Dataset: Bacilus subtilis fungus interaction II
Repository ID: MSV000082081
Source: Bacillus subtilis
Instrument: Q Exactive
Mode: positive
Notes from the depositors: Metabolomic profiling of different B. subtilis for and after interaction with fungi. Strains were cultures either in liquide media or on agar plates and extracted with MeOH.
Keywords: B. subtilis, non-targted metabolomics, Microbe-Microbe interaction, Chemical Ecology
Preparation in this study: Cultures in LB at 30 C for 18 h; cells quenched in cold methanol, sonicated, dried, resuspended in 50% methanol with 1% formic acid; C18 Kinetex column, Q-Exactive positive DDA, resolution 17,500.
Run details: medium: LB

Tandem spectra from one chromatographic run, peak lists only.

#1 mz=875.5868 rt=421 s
[213.0901/52;231.1010/67;241.0857/57;259.0965/238;277.1075/85;287.0913/161;305.1023/251;323.1128/233;706.4928/48;875.5881/999]

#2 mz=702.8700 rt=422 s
[90.9767/414;158.9643/605;226.9520/999;362.9275/176]

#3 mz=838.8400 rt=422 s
[90.9768/426;158.9643/546;226.9521/999;294.9394/42;362.9267/402;430.9146/380]

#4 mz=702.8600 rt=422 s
[90.9768/392;158.9644/483;226.9520/999;362.9272/141]

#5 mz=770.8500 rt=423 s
[90.9768/315;158.9645/439;226.9520/999;362.9271/217;430.9146/116]

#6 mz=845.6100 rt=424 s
[189.0911/38;207.1021/89;235.0966/127;279.0870/85;297.0982/73;673.4651/86;709.4569/79;733.4884/77;785.5933/100;845.6132/999]

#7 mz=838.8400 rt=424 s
[90.9766/248;158.9644/387;226.9521/999;362.9284/231;430.9158/175]

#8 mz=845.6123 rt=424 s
[205.0867/38;207.1027/99;235.0974/110;279.0866/36;297.0968/125;351.4200/27;673.4636/139;733.4887/38;785.5911/57;845.6139/999]

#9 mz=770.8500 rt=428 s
[90.9768/390;158.9645/501;226.9521/999;362.9267/253;430.9149/87]

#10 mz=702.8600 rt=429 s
[90.9767/396;158.9644/507;226.9521/999;362.9278/160]

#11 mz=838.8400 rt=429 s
[90.9768/294;158.9644/486;226.9520/999;362.9263/211;430.9138/171]

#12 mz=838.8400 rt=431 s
[90.9769/220;158.9644/373;226.9518/999;362.9276/230;430.9148/129]

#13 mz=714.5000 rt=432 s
[81.0701/52;120.9663/756;164.0087/999;197.0815/70;241.0710/110;460.4547/51;551.5011/241;573.4844/288;671.4642/213;714.5017/210]

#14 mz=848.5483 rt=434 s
[138.0552/115;524.3203/125;538.3362/80;780.5613/999]

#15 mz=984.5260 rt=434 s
[138.0551/175;524.3181/149;538.3345/83;780.5601/999]

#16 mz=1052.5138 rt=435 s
[138.0557/112;231.7741/79;351.1074/138;451.8656/71;524.3195/141;550.2903/74;637.4486/81;780.5632/999;783.7965/73;852.8653/71]

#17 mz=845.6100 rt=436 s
[189.0910/93;205.0861/57;207.1020/137;233.0810/114;235.0966/112;279.0857/221;297.0979/228;673.4644/132;785.5829/139;845.6127/999]

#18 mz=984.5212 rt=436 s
[138.0552/143;524.3204/108;538.3381/59;780.5614/999]

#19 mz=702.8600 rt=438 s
[90.9768/405;158.9642/484;226.9521/999;294.9376/73;362.9258/161]

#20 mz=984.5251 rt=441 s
[126.0549/41;138.0551/142;524.3193/137;538.3341/111;780.5615/999]

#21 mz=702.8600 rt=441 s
[90.9768/473;158.9644/553;226.9521/999;362.9265/182]

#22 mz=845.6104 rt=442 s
[205.0868/136;207.1021/107;217.0867/61;233.0816/380;251.0919/277;261.0761/269;279.0865/660;297.0959/427;785.5908/121;845.6146/999]

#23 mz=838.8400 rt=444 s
[90.9767/275;158.9644/490;226.9520/999;294.9392/45;362.9268/286;430.9151/189]

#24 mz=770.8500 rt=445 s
[90.9767/338;158.9643/524;226.9519/999;362.9265/235;430.9167/58]

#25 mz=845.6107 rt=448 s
[88.9203/65;233.0809/130;251.0915/62;274.2073/62;279.0866/322;297.0966/350;651.0094/82;709.4584/84;781.8662/71;845.6108/999]

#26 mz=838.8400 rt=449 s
[90.9768/337;158.9643/537;226.9519/999;294.9382/41;362.9267/269;430.9149/228]

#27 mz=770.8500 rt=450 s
[90.9767/323;158.9645/437;226.9519/999;362.9265/188;430.9137/116]

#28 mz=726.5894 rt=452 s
[92.0055/50;163.0754/104;181.0496/400;209.0819/116;235.0599/73;253.0702/727;271.0812/52;309.1347/85;327.1465/56;685.4369/999]

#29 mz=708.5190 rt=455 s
[167.9797/75;327.0776/119;383.1412/306;401.2054/53;439.2034/571;495.2664/999;551.3293/566;607.3925/801;663.4552/566]

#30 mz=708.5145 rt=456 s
[327.0777/144;383.1412/357;439.2037/603;495.2664/999;551.3293/460;607.3918/529;663.4546/353]

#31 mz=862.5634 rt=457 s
[138.0552/156;524.3198/139;552.3516/91;794.5766/999]

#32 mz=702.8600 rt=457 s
[90.9767/383;158.9644/499;162.0765/66;226.9518/999;294.9389/63;362.9260/196]

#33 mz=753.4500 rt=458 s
[198.9745/999;685.4365/707]

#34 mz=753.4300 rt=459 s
[176.9921/54;198.9745/999;216.9852/59;510.4599/81;685.4362/343]

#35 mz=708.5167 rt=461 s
[124.9376/47;167.9799/129;327.0779/128;383.1412/314;401.2068/80;439.2036/571;495.2664/999;551.3289/495;607.3920/545;663.4542/370]

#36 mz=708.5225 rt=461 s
[124.9376/128;167.9799/335;327.0777/136;383.1411/287;401.2070/190;439.2035/527;495.2664/999;551.3289/548;607.3919/623;663.4548/409]

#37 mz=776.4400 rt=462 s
[124.9376/45;167.9799/180;185.9904/55;287.1960/48;401.2070/130;423.1873/49;466.2313/77;708.4562/999]

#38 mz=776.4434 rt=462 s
[124.9377/73;167.9799/250;185.9905/66;287.1953/53;401.2077/125;423.1887/64;466.2319/64;708.4559/999]

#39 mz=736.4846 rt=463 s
[124.9376/92;167.9799/278;185.9904/81;315.2270/45;401.2068/126;423.1886/52;429.2386/61;466.2311/106;494.2643/41;736.4874/999]

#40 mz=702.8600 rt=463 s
[90.9767/278;120.9663/53;158.9642/382;164.0085/67;226.9518/999;294.9395/42;362.9266/205]
